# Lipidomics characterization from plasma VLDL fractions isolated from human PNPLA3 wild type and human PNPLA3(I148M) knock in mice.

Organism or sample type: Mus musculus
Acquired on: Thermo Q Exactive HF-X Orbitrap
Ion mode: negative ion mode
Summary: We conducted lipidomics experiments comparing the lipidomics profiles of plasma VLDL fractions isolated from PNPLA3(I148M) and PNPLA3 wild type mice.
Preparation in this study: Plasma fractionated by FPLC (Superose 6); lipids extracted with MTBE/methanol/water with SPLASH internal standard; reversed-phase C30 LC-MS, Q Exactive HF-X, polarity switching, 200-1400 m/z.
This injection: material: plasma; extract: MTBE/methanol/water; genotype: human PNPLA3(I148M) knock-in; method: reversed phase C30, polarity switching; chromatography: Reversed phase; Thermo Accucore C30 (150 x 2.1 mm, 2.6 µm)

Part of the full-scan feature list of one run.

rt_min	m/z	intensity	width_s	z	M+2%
6.63	634.8810	2.0e5	26	-	-
6.63	249.9640	1.6e5	22	-	-
6.63	354.3022	1.2e5	7	-	-
6.63	770.9616	1.1e5	17	-	-
6.64	602.8540	2.9e5	8	-	-
6.64	554.9394	2.2e5	17	-	-
6.64	632.8836	1.7e5	19	-	-
6.64	894.9457	1.4e5	18	-	-
6.64	436.9782	1.2e5	5	-	-
6.64	688.9582	1.2e5	16	-	-
6.64	262.0751	1.0e5	14	-	-
6.64	542.9214	8.7e4	15	-	-
6.66	458.8952	3.5e5	6	-	-
6.66	640.8107	3.2e5	22	-	-
6.66	522.9101	3.0e5	7	-	-
6.66	548.8830	3.0e5	5	-	-
6.66	490.8589	2.9e5	15	-	-
6.66	534.9315	2.8e5	18	-	-
6.66	532.9323	2.4e5	7	-	-
6.66	590.8324	2.2e5	7	-	-
6.66	504.8756	2.1e5	7	-	-
6.66	534.8672	1.8e5	5	-	-
6.66	517.9222	1.8e5	8	-	-
6.66	592.8300	1.5e5	4	-	-
6.66	422.9369	1.5e5	8	-	-
6.66	471.9430	1.5e5	7	-	-
6.66	555.8776	1.4e5	16	-	-
6.66	424.9338	1.4e5	8	-	-
6.66	434.9812	1.4e5	8	-	-
6.66	551.8832	1.4e5	16	-	-
6.66	542.8299	1.4e5	14	-	-
6.66	541.8618	1.3e5	5	-	-
6.66	650.8320	1.3e5	21	-	-
6.66	448.9968	1.2e5	6	-	-
6.66	794.9519	1.1e5	16	-	-
6.66	626.8563	1.1e5	21	-	-
6.66	325.1846	1.1e5	65	-	-
6.66	381.1748	1.0e5	5	-	-
6.66	624.7950	9.1e4	4	-	-
6.66	582.8444	8.9e4	17	-	-
6.66	450.9938	8.7e4	7	-	-
6.66	702.8045	8.5e4	25	-	-
6.66	488.8626	8.5e4	4	-	-
6.66	372.1276	7.8e4	15	-	-
6.67	514.9219	4.0e5	6	-	-
6.67	588.8355	3.7e5	6	-	-
6.67	466.9451	3.3e5	7	1	-
6.67	486.9524	3.0e5	6	-	-
6.67	384.9361	2.7e5	22	-	-
6.67	542.8552	2.5e5	7	-	-
6.67	316.9485	2.4e5	8	-	-
6.67	566.8930	2.4e5	6	1	-
6.67	508.8691	2.3e5	5	-	-
6.67	505.9038	2.2e5	6	-	-
6.67	548.9480	1.9e5	17	-	-
6.67	474.9072	1.8e5	6	-	-
6.67	540.8335	1.6e5	6	-	-
6.67	600.9195	1.5e5	18	-	-
6.67	396.8916	1.4e5	16	-	-
6.67	944.9423	1.3e5	15	-	-
6.67	544.8505	1.1e5	16	-	-
6.67	346.9974	1.0e5	20	-	-
6.67	496.9738	9.8e4	5	-	-
6.67	510.8897	9.4e4	16	-	-
6.67	811.5843	8.2e4	8	-	-
6.67	369.1033	8.1e4	7	-	-
6.67	264.9345	8.1e4	4	-	-
6.67	462.8895	8.0e4	10	-	-
6.67	357.1166	7.8e4	12	-	-
6.69	582.9090	2.9e5	18	-	-
6.69	844.9498	2.6e5	8	1	-
6.69	793.6304	2.4e5	8	1	-
6.69	540.9238	2.4e5	22	-	-
6.69	616.8706	2.3e5	20	-	-
6.69	642.8076	2.2e5	21	-	-
6.69	735.5834	1.8e5	8	1	-
6.69	762.6027	1.7e5	9	1	-
6.69	598.9224	1.4e5	20	-	-
6.69	454.9009	1.3e5	15	-	-
6.69	636.8148	1.2e5	7	-	-
6.69	551.9492	1.1e5	16	-	-
6.69	692.7812	1.0e5	24	-	-
6.69	502.8806	9.8e4	6	-	-
6.69	553.9455	9.7e4	19	-	-
6.69	502.9686	9.0e4	18	-	-
6.69	372.1142	8.3e4	31	-	-
6.69	327.2541	8.1e4	4	-	-
6.70	624.8586	2.8e5	22	-	-
6.70	658.8203	2.3e5	23	-	-
6.70	294.9825	2.2e5	45	-	-
6.70	638.8133	2.0e5	21	-	-
6.70	636.8779	1.6e5	14	-	-
6.70	644.8050	1.3e5	30	-	-
6.70	225.0034	1.2e5	18	-	-
6.70	602.9166	1.0e5	22	-	-
6.70	672.8362	9.7e4	18	-	-
6.70	704.8004	8.3e4	12	-	-
6.70	328.9046	8.1e4	12	-	-
6.79	248.8307	9.8e4	6	-	-
6.83	210.8839	3.4e5	4	-	-
